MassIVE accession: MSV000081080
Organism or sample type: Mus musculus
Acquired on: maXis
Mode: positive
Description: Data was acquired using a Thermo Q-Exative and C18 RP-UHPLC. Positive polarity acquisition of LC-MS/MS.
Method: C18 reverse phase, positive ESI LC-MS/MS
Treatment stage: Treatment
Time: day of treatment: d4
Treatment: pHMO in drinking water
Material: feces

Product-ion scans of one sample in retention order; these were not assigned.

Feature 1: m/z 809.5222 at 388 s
x=809.520 y=100
x=737.498 y=10
x=738.498 y=4
x=335.163 y=2
x=331.218 y=2
x=542.082 y=2
x=401.255 y=2
x=462.193 y=2
x=101.069 y=2
x=233.156 y=2
x=465.970 y=2
x=215.185 y=2
x=480.809 y=2
x=315.768 y=2
x=581.730 y=2
x=653.315 y=2
x=799.362 y=2
x=149.093 y=1

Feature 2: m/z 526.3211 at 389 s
x=526.320 y=100
x=490.810 y=39
x=490.317 y=30
x=491.310 y=16
x=491.812 y=14
x=124.116 y=12
x=223.121 y=12
x=393.303 y=12
x=402.754 y=12
x=427.212 y=12
x=292.884 y=12
x=178.179 y=11
x=289.134 y=11
x=325.208 y=11
x=375.188 y=11
x=442.692 y=11
x=232.197 y=11
x=110.106 y=11

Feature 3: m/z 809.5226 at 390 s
x=809.523 y=100
x=737.503 y=7
x=738.508 y=5
x=415.298 y=1
x=479.324 y=1
x=148.005 y=1
x=613.421 y=1
x=738.564 y=1
x=337.165 y=1
x=336.225 y=1
x=581.409 y=1
x=679.067 y=1
x=479.283 y=1
x=159.131 y=1
x=361.231 y=1
x=563.181 y=1
x=133.076 y=1
x=219.069 y=1

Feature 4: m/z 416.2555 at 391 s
x=416.253 y=100
x=213.160 y=32
x=338.906 y=28
x=95.091 y=27
x=150.122 y=27
x=145.067 y=25
x=181.075 y=24
x=177.204 y=24
x=320.879 y=24
x=154.079 y=23
x=105.032 y=23
x=105.943 y=23
x=207.140 y=23
x=106.052 y=23
x=241.226 y=23
x=205.110 y=22
x=409.251 y=22
x=191.053 y=22

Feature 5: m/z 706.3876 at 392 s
x=706.387 y=100
x=644.000 y=10
x=593.302 y=8
x=100.929 y=7
x=227.106 y=7
x=606.273 y=6
x=620.408 y=6
x=569.285 y=6
x=145.101 y=6
x=496.342 y=6
x=199.119 y=6
x=409.183 y=6
x=703.443 y=6
x=412.978 y=5
x=508.063 y=5
x=521.740 y=5
x=337.159 y=5
x=137.094 y=5

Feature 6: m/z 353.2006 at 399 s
x=311.189 y=100
x=329.197 y=54
x=293.183 y=27
x=336.189 y=23
x=312.192 y=23
x=167.041 y=20
x=335.183 y=18
x=331.209 y=18
x=129.030 y=17
x=167.000 y=17
x=185.931 y=17
x=106.845 y=16
x=110.052 y=16
x=225.121 y=16
x=285.135 y=16
x=248.756 y=15
x=353.202 y=15
x=261.870 y=14

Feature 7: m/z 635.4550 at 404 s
x=337.205 y=100
x=355.215 y=87
x=338.209 y=26
x=356.218 y=20
x=438.178 y=13
x=353.193 y=11
x=333.166 y=10
x=351.186 y=9
x=317.208 y=9
x=335.192 y=9
x=633.459 y=7
x=549.121 y=7
x=339.196 y=7
x=439.182 y=7
x=438.111 y=6
x=497.212 y=6
x=449.983 y=6
x=465.284 y=6

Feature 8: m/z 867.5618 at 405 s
x=867.564 y=100
x=795.550 y=9
x=665.880 y=2
x=644.012 y=2
x=102.059 y=2
x=645.787 y=2
x=191.174 y=2
x=420.858 y=2
x=612.304 y=2
x=209.124 y=2
x=81.073 y=2
x=110.096 y=2
x=843.376 y=2
x=175.040 y=2
x=605.721 y=2
x=427.298 y=2
x=510.225 y=2
x=562.275 y=2

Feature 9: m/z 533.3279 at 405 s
x=533.328 y=100
x=497.316 y=47
x=497.823 y=31
x=317.209 y=20
x=465.305 y=18
x=526.765 y=18
x=355.218 y=17
x=427.259 y=16
x=202.084 y=15
x=87.043 y=15
x=498.333 y=15
x=434.959 y=15
x=393.922 y=14
x=222.142 y=14
x=325.206 y=13
x=435.067 y=13
x=369.190 y=13
x=194.102 y=13

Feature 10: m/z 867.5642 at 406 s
x=867.565 y=100
x=795.544 y=6
x=796.554 y=3
x=754.314 y=2
x=397.232 y=2
x=244.137 y=2
x=798.580 y=2
x=663.865 y=1
x=783.824 y=1
x=589.330 y=1
x=476.195 y=1
x=414.209 y=1
x=356.253 y=1
x=349.100 y=1
x=536.219 y=1
x=672.328 y=1
x=734.717 y=1
x=157.129 y=1

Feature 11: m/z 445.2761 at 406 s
x=445.279 y=100
x=149.097 y=32
x=409.264 y=31
x=175.149 y=26
x=135.117 y=24
x=147.120 y=24
x=320.879 y=23
x=189.133 y=20
x=271.207 y=20
x=409.768 y=18
x=109.076 y=18
x=169.149 y=17
x=262.922 y=17
x=352.910 y=16
x=176.086 y=16
x=110.029 y=15
x=217.157 y=15
x=107.084 y=15

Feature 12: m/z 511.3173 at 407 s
x=511.316 y=100
x=337.200 y=22
x=482.818 y=15
x=477.055 y=14
x=475.809 y=13
x=355.217 y=11
x=83.085 y=11
x=58.032 y=10
x=275.067 y=10
x=475.302 y=10
x=509.336 y=10
x=446.279 y=10
x=323.195 y=10
x=218.028 y=9
x=471.220 y=9
x=493.324 y=9
x=449.253 y=9
x=136.917 y=9

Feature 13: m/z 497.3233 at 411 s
x=497.324 y=100
x=479.315 y=9
x=495.319 y=7
x=248.129 y=7
x=311.874 y=7
x=442.332 y=7
x=226.169 y=7
x=231.159 y=6
x=452.280 y=6
x=386.798 y=6
x=390.277 y=6
x=410.004 y=6
x=476.265 y=6
x=338.200 y=6
x=285.182 y=6
x=337.195 y=6
x=375.851 y=6
x=420.210 y=6

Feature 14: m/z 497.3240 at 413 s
x=497.325 y=100
x=495.316 y=22
x=158.965 y=12
x=176.163 y=12
x=97.068 y=11
x=398.854 y=11
x=390.831 y=11
x=86.103 y=11
x=325.113 y=11
x=495.352 y=11
x=159.119 y=10
x=346.887 y=10
x=320.865 y=10
x=177.111 y=10
x=321.888 y=10
x=462.274 y=10
x=342.245 y=10
x=385.212 y=10

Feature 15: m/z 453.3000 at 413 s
x=453.298 y=100
x=317.215 y=21
x=192.115 y=15
x=317.249 y=15
x=151.084 y=12
x=348.236 y=12
x=302.370 y=12
x=441.877 y=12
x=312.664 y=12
x=165.056 y=11
x=329.873 y=11
x=408.255 y=11
x=197.135 y=11
x=275.117 y=11
x=174.991 y=11
x=365.095 y=11
x=369.198 y=11
x=370.194 y=11

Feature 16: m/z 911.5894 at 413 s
x=911.591 y=100
x=822.698 y=9
x=494.780 y=8
x=735.984 y=8
x=632.377 y=7
x=485.761 y=7
x=640.091 y=7
x=600.346 y=7
x=700.862 y=7
x=644.893 y=7
x=871.908 y=7
x=86.094 y=7
x=440.724 y=7
x=775.100 y=7
x=555.409 y=7
x=339.188 y=7
x=800.447 y=7
x=159.076 y=6

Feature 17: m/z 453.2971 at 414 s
x=453.297 y=100
x=337.204 y=39
x=351.185 y=20
x=145.098 y=17
x=133.102 y=16
x=355.205 y=16
x=291.050 y=15
x=95.083 y=15
x=105.067 y=15
x=317.248 y=15
x=377.131 y=15
x=215.142 y=14
x=332.909 y=14
x=119.016 y=14
x=342.877 y=14
x=344.215 y=14
x=353.366 y=14
x=163.150 y=13

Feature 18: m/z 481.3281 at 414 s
x=481.327 y=100
x=279.240 y=10
x=104.109 y=10
x=343.225 y=10
x=261.073 y=9
x=224.090 y=9
x=102.057 y=9
x=276.057 y=9
x=247.168 y=8
x=274.221 y=8
x=249.006 y=7
x=445.262 y=7
x=165.102 y=7
x=342.200 y=7
x=91.055 y=7
x=350.364 y=7
x=272.078 y=7
x=426.197 y=7

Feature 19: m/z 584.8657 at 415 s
x=584.862 y=100
x=548.350 y=84
x=548.854 y=35
x=317.206 y=14
x=300.919 y=14
x=519.848 y=13
x=549.360 y=13
x=548.506 y=10
x=417.443 y=10
x=373.019 y=10
x=366.430 y=9
x=166.133 y=9
x=138.094 y=9
x=201.169 y=9
x=232.106 y=9
x=277.175 y=9
x=493.004 y=9
x=177.042 y=9

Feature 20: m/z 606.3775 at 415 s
x=606.377 y=100
x=570.361 y=53
x=570.870 y=37
x=571.364 y=26
x=337.206 y=25
x=454.277 y=19
x=292.228 y=18
x=109.104 y=18
x=317.208 y=17
x=149.095 y=15
x=310.222 y=15
x=444.069 y=15
x=512.321 y=14
x=115.076 y=14
x=133.089 y=13
x=261.156 y=13
x=305.183 y=13
x=571.870 y=13

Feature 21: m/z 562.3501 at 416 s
x=562.351 y=100
x=526.339 y=70
x=526.843 y=35
x=527.346 y=13
x=180.076 y=9
x=287.213 y=9
x=356.216 y=9
x=224.099 y=8
x=486.773 y=8
x=428.840 y=8
x=527.286 y=7
x=443.268 y=7
x=313.878 y=7
x=354.170 y=7
x=279.068 y=7
x=248.878 y=7
x=153.059 y=7
x=201.090 y=7

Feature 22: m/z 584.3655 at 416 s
x=584.362 y=100
x=548.853 y=48
x=548.353 y=48
x=549.357 y=16
x=131.066 y=12
x=133.108 y=12
x=549.845 y=11
x=301.137 y=10
x=174.100 y=10
x=401.423 y=9
x=245.141 y=9
x=547.738 y=9
x=528.235 y=9
x=302.145 y=9
x=303.141 y=9
x=173.081 y=8
x=143.117 y=8
x=149.090 y=8

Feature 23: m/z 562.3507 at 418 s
x=562.347 y=100
x=526.337 y=53
x=526.839 y=30
x=297.061 y=14
x=527.848 y=14
x=301.143 y=13
x=527.344 y=12
x=230.113 y=11
x=271.153 y=11
x=323.373 y=10
x=331.893 y=9
x=165.095 y=9
x=526.459 y=9
x=158.961 y=9
x=460.356 y=9
x=271.931 y=9
x=149.134 y=8
x=133.066 y=8

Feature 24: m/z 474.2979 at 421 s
x=474.294 y=100
x=438.289 y=64
x=438.790 y=21
x=373.138 y=14
x=253.077 y=9
x=431.306 y=9
x=109.069 y=9
x=262.917 y=8
x=453.033 y=8
x=167.136 y=8
x=181.087 y=8
x=198.063 y=8
x=135.120 y=7
x=201.095 y=7
x=121.101 y=7
x=196.012 y=7
x=438.448 y=7
x=147.119 y=7

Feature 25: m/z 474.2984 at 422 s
x=474.298 y=100
x=438.287 y=67
x=194.117 y=26
x=438.785 y=26
x=439.295 y=21
x=271.083 y=16
x=279.060 y=15
x=301.144 y=14
x=355.126 y=13
x=253.073 y=13
x=437.350 y=13
x=271.026 y=12
x=143.093 y=12
x=201.103 y=12
x=323.288 y=12
x=241.003 y=12
x=373.148 y=11
x=439.374 y=11

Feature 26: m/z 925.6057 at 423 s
x=925.607 y=100
x=301.141 y=22
x=922.005 y=7
x=302.144 y=6
x=923.007 y=4
x=853.571 y=4
x=644.001 y=4
x=315.182 y=3
x=524.345 y=3
x=436.868 y=3
x=748.076 y=3
x=116.072 y=3
x=131.093 y=3
x=226.118 y=3
x=399.231 y=2
x=705.078 y=2
x=374.907 y=2
x=624.703 y=2

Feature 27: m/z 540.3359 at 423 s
x=540.337 y=100
x=301.138 y=14
x=511.830 y=12
x=504.322 y=10
x=504.830 y=10
x=304.139 y=9
x=482.336 y=9
x=303.124 y=8
x=87.041 y=8
x=207.120 y=7
x=307.114 y=7
x=380.090 y=7
x=299.009 y=7
x=337.268 y=7
x=404.168 y=7
x=382.178 y=7
x=515.795 y=7
x=479.968 y=7

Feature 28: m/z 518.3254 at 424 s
x=518.324 y=100
x=489.311 y=13
x=404.875 y=9
x=217.128 y=8
x=269.188 y=8
x=431.244 y=8
x=398.854 y=7
x=115.078 y=7
x=428.663 y=7
x=97.100 y=7
x=153.110 y=7
x=348.967 y=7
x=482.314 y=7
x=158.057 y=7
x=240.149 y=7
x=403.297 y=7
x=501.230 y=7
x=264.912 y=7

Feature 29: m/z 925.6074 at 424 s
x=925.606 y=100
x=301.143 y=26
x=302.140 y=9
x=921.999 y=9
x=923.007 y=6
x=794.782 y=4
x=645.004 y=4
x=521.349 y=4
x=853.689 y=4
x=634.911 y=4
x=611.404 y=4
x=837.250 y=4
x=313.093 y=3
x=344.226 y=3
x=353.196 y=3
x=608.125 y=3
x=824.124 y=3
x=888.990 y=3

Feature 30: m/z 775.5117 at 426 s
x=301.140 y=100
x=302.143 y=18
x=772.485 y=10
x=497.365 y=5
x=773.501 y=5
x=771.481 y=5

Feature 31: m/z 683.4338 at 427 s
x=683.433 y=100
x=679.935 y=9
x=681.400 y=4
x=680.916 y=3
x=150.053 y=3
x=681.919 y=3
x=117.088 y=3
x=172.073 y=3
x=557.383 y=3
x=578.957 y=3
x=345.246 y=3
x=650.438 y=3
x=133.067 y=3
x=318.165 y=3
x=386.266 y=3
x=394.368 y=3
x=412.842 y=3
x=139.112 y=3

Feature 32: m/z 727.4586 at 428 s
x=727.460 y=100
x=724.469 y=8
x=507.781 y=7
x=197.135 y=7
x=642.124 y=6
x=195.061 y=6
x=141.131 y=6
x=328.199 y=6
x=556.281 y=6
x=228.138 y=6
x=390.097 y=6
x=322.241 y=6
x=477.116 y=6
x=553.135 y=6
x=574.088 y=6
x=268.959 y=6
x=277.105 y=6
x=398.838 y=6

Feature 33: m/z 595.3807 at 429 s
x=595.381 y=100
x=301.141 y=5
x=555.858 y=5
x=592.377 y=4
x=556.363 y=4
x=591.863 y=3
x=171.061 y=3
x=289.132 y=3
x=319.227 y=3
x=509.270 y=3
x=592.881 y=2
x=505.297 y=2
x=95.083 y=2
x=472.887 y=2
x=366.106 y=2
x=323.387 y=2
x=302.154 y=2
x=301.879 y=2

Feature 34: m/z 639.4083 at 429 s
x=639.405 y=100
x=636.399 y=9
x=357.228 y=7
x=339.227 y=7
x=636.895 y=5
x=375.242 y=5
x=635.894 y=4
x=637.389 y=4
x=365.134 y=3
x=636.986 y=3
x=444.287 y=3
x=357.189 y=3
x=362.096 y=3
x=510.781 y=3
x=564.256 y=3
x=432.834 y=3
x=440.123 y=3
x=230.118 y=3

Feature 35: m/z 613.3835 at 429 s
x=613.386 y=100
x=577.376 y=83
x=577.870 y=39
x=578.373 y=23
x=611.351 y=15
x=133.101 y=12
x=336.133 y=11
x=301.142 y=11
x=332.231 y=8
x=335.123 y=8
x=136.066 y=8
x=140.070 y=8
x=103.075 y=8
x=288.164 y=7
x=74.975 y=7
x=230.122 y=7
x=277.148 y=7
x=297.066 y=7

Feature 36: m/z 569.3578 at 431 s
x=569.358 y=100
x=533.343 y=64
x=533.841 y=44
x=534.347 y=22
x=301.142 y=16
x=266.170 y=12
x=270.314 y=12
x=271.238 y=12
x=291.216 y=11
x=534.852 y=11
x=290.229 y=10
x=301.962 y=10
x=209.193 y=10
x=357.229 y=9
x=293.249 y=9
x=243.224 y=9
x=317.211 y=9
x=181.043 y=8

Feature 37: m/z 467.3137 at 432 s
x=467.312 y=100
x=339.222 y=14
x=317.242 y=14
x=465.307 y=5
x=340.225 y=5
x=350.236 y=5
x=321.208 y=4
x=368.224 y=4
x=375.240 y=3
x=362.230 y=3
x=270.929 y=3
x=464.307 y=3
x=105.069 y=3
x=176.123 y=3
x=403.185 y=3
x=132.009 y=3
x=179.104 y=3
x=301.068 y=3

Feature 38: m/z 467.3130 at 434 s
x=467.312 y=100
x=317.250 y=19
x=339.220 y=16
x=464.308 y=15
x=173.081 y=14
x=321.217 y=12
x=362.236 y=9
x=318.247 y=9
x=392.830 y=7
x=307.009 y=7
x=329.259 y=7
x=373.046 y=7
x=358.233 y=7
x=413.323 y=7
x=340.247 y=6
x=347.278 y=6
x=363.248 y=6
x=270.111 y=6

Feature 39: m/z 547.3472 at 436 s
x=547.347 y=100
x=511.331 y=15
x=184.073 y=11
x=117.091 y=9
x=345.239 y=8
x=518.340 y=7
x=317.157 y=7
x=93.068 y=7
x=104.109 y=7
x=343.227 y=7
x=499.008 y=6
x=346.239 y=6
x=545.322 y=6
x=201.093 y=6
x=510.876 y=6
x=173.128 y=6
x=87.043 y=6
x=255.164 y=6

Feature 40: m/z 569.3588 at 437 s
x=569.357 y=100
x=540.359 y=7
x=533.350 y=6
x=540.859 y=6
x=487.335 y=5
x=163.098 y=5
x=301.139 y=5
x=209.087 y=4
x=305.201 y=4
x=234.104 y=4
x=235.185 y=4
x=100.019 y=4
x=306.988 y=4
x=99.090 y=4
x=392.818 y=4
x=551.079 y=4
x=500.954 y=4
x=233.195 y=4

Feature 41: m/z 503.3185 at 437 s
x=467.312 y=100
x=503.319 y=80
x=467.813 y=49
x=468.305 y=19
x=192.046 y=16
x=390.261 y=11
x=289.789 y=11
x=324.021 y=11
x=387.862 y=11
x=202.095 y=10
x=184.075 y=10
x=282.903 y=10
x=321.237 y=10
x=372.241 y=10
x=390.851 y=10
x=319.879 y=10
x=501.284 y=10
x=81.078 y=9

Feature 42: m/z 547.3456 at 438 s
x=547.344 y=100
x=518.347 y=11
x=375.206 y=8
x=345.240 y=7
x=184.077 y=6
x=357.221 y=6
x=451.971 y=6
x=510.651 y=5
x=524.836 y=5
x=459.056 y=5
x=346.276 y=5
x=352.156 y=5
x=343.275 y=5
x=334.943 y=5
x=345.300 y=5
x=462.906 y=5
x=487.840 y=5
x=269.997 y=5

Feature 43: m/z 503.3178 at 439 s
x=503.319 y=100
x=467.313 y=55
x=467.808 y=19
x=468.314 y=19
x=501.337 y=11
x=339.217 y=11
x=467.022 y=11
x=341.215 y=10
x=294.918 y=10
x=202.101 y=9
x=279.068 y=9
x=223.121 y=9
x=330.899 y=9
x=153.061 y=8
x=170.050 y=8
x=271.119 y=8
x=303.151 y=8
x=379.246 y=8

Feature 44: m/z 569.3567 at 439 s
x=569.358 y=100
x=540.350 y=17
x=533.351 y=12
x=387.971 y=12
x=301.135 y=12
x=541.350 y=10
x=534.356 y=10
x=509.668 y=9
x=387.161 y=9
x=521.403 y=9
x=271.066 y=9
x=453.938 y=9
x=183.079 y=8
x=377.266 y=8
x=399.835 y=8
x=190.016 y=8
x=221.192 y=8
x=478.289 y=8

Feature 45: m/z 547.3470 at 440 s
x=547.347 y=100
x=321.246 y=14
x=345.246 y=14
x=317.208 y=13
x=481.176 y=11
x=518.853 y=11
x=243.164 y=9
x=289.312 y=9
x=322.891 y=9
x=527.326 y=9
x=425.697 y=8
x=184.076 y=8
x=451.815 y=8
x=511.340 y=8
x=297.221 y=8
x=109.066 y=8
x=225.109 y=8
x=433.244 y=8

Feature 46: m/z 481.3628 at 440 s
x=481.362 y=100
x=133.099 y=26
x=345.238 y=21
x=264.059 y=20
x=101.041 y=18
x=422.197 y=16
x=422.499 y=16
x=370.838 y=16
x=191.204 y=15
x=203.970 y=15
x=323.013 y=15
x=344.222 y=15
x=215.103 y=15
x=346.261 y=15
x=341.234 y=15
x=183.141 y=14
x=223.204 y=14
x=222.905 y=14

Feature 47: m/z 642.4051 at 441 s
x=642.406 y=100
x=606.898 y=82
x=606.393 y=67
x=607.391 y=30
x=346.271 y=29
x=321.240 y=28
x=339.222 y=26
x=639.405 y=23
x=131.072 y=16
x=607.889 y=16
x=343.219 y=16
x=357.246 y=15
x=506.773 y=12
x=640.413 y=12
x=469.108 y=11
x=461.419 y=10
x=383.131 y=10
x=341.230 y=10

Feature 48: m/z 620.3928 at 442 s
x=620.392 y=100
x=584.379 y=70
x=540.007 y=59
x=321.240 y=33
x=584.885 y=31
x=297.238 y=31
x=477.987 y=27
x=558.017 y=24
x=346.267 y=14
x=351.954 y=12
x=290.929 y=12
x=131.067 y=11
x=455.990 y=10
x=413.988 y=10
x=393.974 y=10
x=135.113 y=10
x=357.250 y=9
x=473.319 y=9

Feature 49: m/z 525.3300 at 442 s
x=525.334 y=100
x=496.339 y=18
x=483.379 y=13
x=335.274 y=11
x=482.365 y=9
x=389.259 y=9
x=523.304 y=9
x=490.332 y=9
x=355.230 y=9
x=489.316 y=7
x=301.147 y=7
x=166.086 y=7
x=133.092 y=7
x=338.203 y=7
x=458.307 y=7
x=252.134 y=6
x=305.916 y=6
x=489.843 y=6

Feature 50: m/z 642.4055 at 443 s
x=642.404 y=100
x=606.391 y=78
x=606.893 y=53
x=343.221 y=28
x=103.075 y=19
x=357.232 y=16
x=639.406 y=15
x=469.369 y=15
x=640.416 y=14
x=345.231 y=14
x=344.224 y=12
x=125.106 y=11
x=321.242 y=11
x=639.479 y=10
x=194.110 y=10
x=537.491 y=10
x=304.080 y=10
x=219.154 y=10

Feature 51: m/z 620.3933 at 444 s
x=620.394 y=100
x=540.003 y=75
x=584.381 y=41
x=558.017 y=35
x=584.882 y=29
x=393.975 y=27
x=477.989 y=26
x=297.239 y=26
x=321.242 y=23
x=289.936 y=21
x=413.977 y=19
x=585.389 y=19
x=455.984 y=18
x=125.990 y=17
x=475.997 y=16
x=322.246 y=16
x=353.947 y=15
x=415.976 y=15

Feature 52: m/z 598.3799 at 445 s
x=598.380 y=100
x=562.372 y=73
x=562.869 y=43
x=299.260 y=35
x=177.164 y=14
x=297.238 y=10
x=253.253 y=10
x=569.387 y=9
x=234.901 y=9
x=190.189 y=9
x=238.173 y=9
x=216.037 y=8
x=161.123 y=8
x=164.066 y=8
x=132.078 y=8
x=384.654 y=8
x=259.130 y=8
x=103.079 y=8

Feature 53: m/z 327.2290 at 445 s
x=327.229 y=100
x=186.218 y=20
x=250.228 y=15
x=124.085 y=15
x=83.085 y=13
x=81.071 y=13
x=159.123 y=12
x=172.086 y=12
x=105.071 y=12
x=136.935 y=12
x=236.152 y=12
x=199.109 y=12
x=149.008 y=11
x=131.086 y=11
x=273.142 y=11
x=282.266 y=11
x=289.911 y=11
x=307.191 y=11

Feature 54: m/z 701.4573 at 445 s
x=701.453 y=100
x=698.942 y=7
x=699.384 y=7
x=144.075 y=6
x=612.918 y=6
x=158.966 y=6
x=89.060 y=6
x=343.219 y=6
x=224.061 y=5
x=438.182 y=5
x=448.849 y=5
x=157.126 y=5
x=613.419 y=5
x=122.021 y=5
x=320.164 y=5
x=612.418 y=5
x=578.369 y=5
x=685.766 y=5

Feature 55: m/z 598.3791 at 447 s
x=598.377 y=100
x=562.360 y=13
x=596.385 y=8
x=569.881 y=7
x=569.384 y=6
x=313.221 y=6
x=568.453 y=5
x=407.464 y=5
x=533.844 y=5
x=231.072 y=5
x=374.234 y=5
x=117.096 y=5
x=319.137 y=5
x=593.774 y=4
x=350.197 y=4
x=538.653 y=4
x=562.883 y=4
x=227.094 y=4

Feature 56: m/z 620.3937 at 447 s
x=620.393 y=100
x=540.005 y=29
x=477.990 y=17
x=558.012 y=12
x=413.977 y=11
x=591.386 y=10
x=393.974 y=9
x=591.890 y=8
x=559.014 y=8
x=353.959 y=8
x=351.967 y=8
x=395.968 y=7
x=475.993 y=7
x=321.239 y=7
x=584.378 y=7
x=292.927 y=7
x=289.951 y=6
x=117.090 y=6

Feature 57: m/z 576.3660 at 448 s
x=576.366 y=100
x=540.357 y=17
x=301.144 y=11
x=297.245 y=10
x=540.857 y=9
x=117.090 y=9
x=322.270 y=9
x=547.360 y=8
x=547.862 y=8
x=541.362 y=8
x=108.088 y=8
x=509.498 y=6
x=389.853 y=6
x=396.737 y=6
x=131.008 y=6
x=143.108 y=6
x=445.809 y=6
x=320.292 y=6

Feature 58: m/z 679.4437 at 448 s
x=679.440 y=100
x=301.137 y=14
x=286.123 y=11
x=351.411 y=10
x=131.081 y=10
x=194.138 y=9
x=110.062 y=9
x=405.316 y=9
x=191.075 y=9
x=489.303 y=9
x=147.044 y=9
x=294.185 y=9
x=676.886 y=9
x=634.335 y=9
x=675.909 y=9
x=241.118 y=8
x=173.016 y=8
x=563.272 y=8

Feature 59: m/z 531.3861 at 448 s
x=531.386 y=100
x=496.329 y=37
x=496.829 y=19
x=497.328 y=18
x=301.061 y=6
x=359.876 y=6
x=180.073 y=5
x=136.060 y=4
x=104.079 y=4
x=322.268 y=4
x=209.070 y=4
x=409.160 y=4
x=164.928 y=4
x=496.909 y=4
x=275.176 y=4
x=301.142 y=4
x=172.063 y=4
x=215.059 y=4

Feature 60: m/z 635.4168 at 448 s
x=635.415 y=100
x=194.132 y=6
x=592.167 y=6
x=322.275 y=6
x=103.039 y=6
x=98.105 y=5
x=550.315 y=5
x=263.139 y=5
x=109.024 y=5
x=226.948 y=5
x=339.224 y=5
x=398.164 y=5
x=632.368 y=5
x=300.885 y=5
x=448.782 y=5
x=396.871 y=5
x=436.378 y=5
x=515.501 y=5

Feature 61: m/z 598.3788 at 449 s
x=598.378 y=100
x=569.377 y=5
x=569.882 y=4
x=595.370 y=4
x=361.181 y=3
x=117.088 y=3
x=302.147 y=3
x=99.086 y=3
x=390.210 y=3
x=320.904 y=3
x=103.038 y=2
x=108.083 y=2
x=123.046 y=2
x=327.224 y=2
x=403.356 y=2
x=525.333 y=2
x=350.830 y=2
x=538.689 y=2

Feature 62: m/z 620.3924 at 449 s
x=620.390 y=100
x=540.004 y=35
x=477.988 y=22
x=455.996 y=13
x=415.975 y=9
x=393.973 y=9
x=558.024 y=9
x=311.252 y=8
x=393.979 y=8
x=591.396 y=8
x=333.949 y=8
x=269.937 y=7
x=455.986 y=6
x=475.992 y=6
x=353.954 y=6
x=405.219 y=6
x=389.262 y=6
x=413.980 y=5

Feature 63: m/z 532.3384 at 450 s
x=532.341 y=100
x=496.327 y=36
x=496.832 y=22
x=497.322 y=11
x=335.193 y=7
x=467.299 y=6
x=109.099 y=6
x=378.828 y=5
x=114.963 y=5
x=497.836 y=5
x=343.886 y=5
x=386.856 y=5
x=470.236 y=5
x=174.095 y=5
x=489.101 y=5
x=195.064 y=5
x=239.118 y=5
x=323.327 y=5

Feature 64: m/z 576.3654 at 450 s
x=576.365 y=100
x=301.140 y=6
x=147.066 y=6
x=317.159 y=6
x=540.355 y=5
x=439.189 y=5
x=102.103 y=5
x=149.107 y=4
x=555.957 y=4
x=174.074 y=4
x=354.047 y=4
x=547.529 y=4
x=333.247 y=4
x=108.086 y=4
x=117.094 y=4
x=115.078 y=3
x=418.817 y=3
x=140.082 y=3

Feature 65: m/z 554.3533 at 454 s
x=554.352 y=100
x=525.352 y=16
x=525.840 y=10
x=389.215 y=8
x=309.242 y=8
x=255.167 y=7
x=123.121 y=7
x=289.133 y=7
x=503.288 y=7
x=148.034 y=7
x=175.151 y=7
x=417.833 y=7
x=441.757 y=7
x=526.846 y=7
x=127.155 y=6
x=322.862 y=6
x=387.842 y=6
x=192.079 y=6

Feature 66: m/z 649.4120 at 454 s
x=649.413 y=100
x=613.400 y=54
x=613.905 y=41
x=131.067 y=27
x=614.915 y=18
x=560.344 y=16
x=421.241 y=14
x=348.054 y=12
x=646.054 y=12
x=101.063 y=12
x=614.407 y=12
x=385.118 y=11
x=490.786 y=11
x=102.912 y=11
x=525.829 y=11
x=542.938 y=11
x=611.133 y=11
x=197.068 y=10

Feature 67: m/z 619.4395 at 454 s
x=619.439 y=100
x=540.007 y=52
x=413.975 y=28
x=558.019 y=23
x=477.987 y=19
x=456.034 y=16
x=415.973 y=14
x=541.015 y=13
x=345.237 y=13
x=125.994 y=13
x=475.996 y=12
x=333.234 y=12
x=321.236 y=12
x=331.958 y=12
x=291.938 y=11
x=393.970 y=11
x=325.206 y=11
x=585.384 y=10

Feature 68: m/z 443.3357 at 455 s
x=443.335 y=100
x=441.333 y=17
x=290.890 y=15
x=374.988 y=14
x=79.054 y=14
x=231.114 y=14
x=189.162 y=13
x=179.066 y=13
x=235.114 y=13
x=428.235 y=13
x=390.332 y=13
x=393.157 y=13
x=189.134 y=12
x=289.180 y=12
x=321.079 y=12
x=181.051 y=12
x=109.099 y=12
x=359.092 y=12

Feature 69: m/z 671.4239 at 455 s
x=671.427 y=100
x=635.914 y=49
x=668.399 y=29
x=635.413 y=28
x=131.074 y=15
x=456.364 y=15
x=636.418 y=13
x=139.117 y=12
x=667.394 y=11
x=161.123 y=10
x=133.085 y=10
x=659.917 y=10
x=669.841 y=10
x=201.096 y=10
x=574.388 y=10
x=341.253 y=9
x=203.233 y=9
x=255.151 y=9

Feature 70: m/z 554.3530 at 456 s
x=554.353 y=100
x=525.357 y=18
x=551.342 y=10
x=525.860 y=8
x=506.863 y=7
x=301.143 y=6
x=509.776 y=6
x=497.339 y=6
x=533.332 y=6
x=117.057 y=6
x=414.286 y=6
x=496.348 y=6
x=148.959 y=6
x=331.159 y=6
x=294.946 y=6
x=223.118 y=5
x=531.287 y=5
x=133.101 y=5

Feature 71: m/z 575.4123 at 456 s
x=575.413 y=100
x=547.352 y=12
x=540.363 y=10
x=361.189 y=8
x=159.117 y=7
x=535.271 y=7
x=286.112 y=7
x=477.341 y=7
x=417.972 y=7
x=244.208 y=7
x=546.831 y=7
x=301.148 y=7
x=357.238 y=7
x=434.955 y=7
x=412.390 y=6
x=418.008 y=6
x=516.833 y=6
x=189.159 y=6

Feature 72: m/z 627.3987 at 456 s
x=627.400 y=100
x=591.383 y=98
x=591.895 y=37
x=131.069 y=24
x=624.373 y=24
x=562.893 y=16
x=359.256 y=15
x=195.118 y=14
x=301.140 y=13
x=592.389 y=13
x=89.059 y=12
x=333.286 y=12
x=147.044 y=11
x=562.374 y=11
x=316.868 y=11
x=242.908 y=11
x=593.467 y=10
x=116.080 y=10

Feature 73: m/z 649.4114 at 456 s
x=649.415 y=100
x=613.400 y=34
x=613.906 y=16
x=614.395 y=8
x=333.849 y=7
x=490.808 y=7
x=247.145 y=7
x=317.199 y=7
x=647.859 y=6
x=512.815 y=6
x=143.091 y=6
x=470.844 y=6
x=103.073 y=6
x=467.241 y=6
x=343.206 y=6
x=233.140 y=6
x=532.772 y=6
x=179.064 y=6

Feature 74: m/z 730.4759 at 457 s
x=730.474 y=100
x=641.448 y=6
x=233.172 y=5
x=728.495 y=5
x=437.200 y=5
x=727.906 y=5
x=115.079 y=4
x=101.057 y=4
x=343.231 y=4
x=483.275 y=4
x=117.090 y=4
x=345.193 y=4
x=505.324 y=4
x=137.061 y=4
x=416.193 y=4
x=157.997 y=4
x=239.186 y=4
x=161.093 y=4
